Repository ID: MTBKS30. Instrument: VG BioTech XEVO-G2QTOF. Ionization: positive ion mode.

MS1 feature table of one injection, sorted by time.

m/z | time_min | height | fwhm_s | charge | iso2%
224.165 | 8.73 | 2.3e2 | 2 | - | -
281.251 | 8.74 | 2.1e2 | 1 | - | -
297.237 | 8.74 | 1.5e2 | 3 | - | -
128.104 | 8.74 | 1.5e2 | 2 | - | -
524.279 | 8.74 | 1.1e2 | 1 | - | -
90.509 | 8.75 | 2.6e2 | 1 | - | -
171.146 | 8.75 | 1.4e2 | 2 | - | -
142.088 | 8.75 | 1.1e2 | 2 | - | -
141.982 | 8.75 | 1.6e2 | 4 | - | -
200.125 | 8.75 | 1.2e2 | 1 | - | -
279.227 | 8.76 | 2.2e2 | 2 | - | -
199.170 | 8.76 | 1.2e2 | 3 | - | -
186.980 | 8.76 | 2.9e2 | 6 | - | -
147.928 | 8.76 | 2.0e2 | 2 | - | -
523.271 | 8.77 | 4.2e2 | 3 | - | -
112.521 | 8.77 | 1.4e2 | 3 | - | -
281.246 | 8.77 | 2.6e2 | 2 | - | -
355.101 | 8.77 | 1.5e2 | 3 | - | -
449.106 | 8.77 | 2.4e2 | 4 | - | -
114.014 | 8.77 | 1.1e2 | 2 | - | -
160.096 | 8.78 | 1.9e2 | 2 | - | -
102.033 | 8.78 | 1.1e2 | 3 | - | -
147.078 | 8.79 | 1.9e2 | 2 | - | -
90.505 | 8.79 | 4.0e2 | 5 | - | -
279.231 | 8.80 | 3.0e2 | 3 | - | -
523.261 | 8.80 | 1.8e2 | 2 | - | -
527.187 | 8.80 | 1.4e2 | 3 | - | -
130.049 | 8.80 | 2.9e2 | 3 | - | -
141.984 | 8.80 | 1.5e2 | 4 | - | -
165.981 | 8.80 | 1.2e2 | 2 | - | -
186.952 | 8.80 | 1.2e2 | 5 | - | -
186.979 | 8.81 | 1.8e2 | 2 | - | -
297.232 | 8.81 | 1.4e2 | 2 | - | -
147.930 | 8.81 | 1.2e2 | 3 | - | -
649.214 | 8.81 | 1.1e2 | 2 | - | -
160.093 | 8.81 | 1.2e2 | 2 | - | -
224.165 | 8.81 | 2.5e2 | 2 | - | -
111.523 | 8.81 | 2.4e2 | 2 | - | -
140.991 | 8.81 | 1.3e2 | 6 | - | -
195.992 | 8.81 | 1.2e2 | 3 | - | -
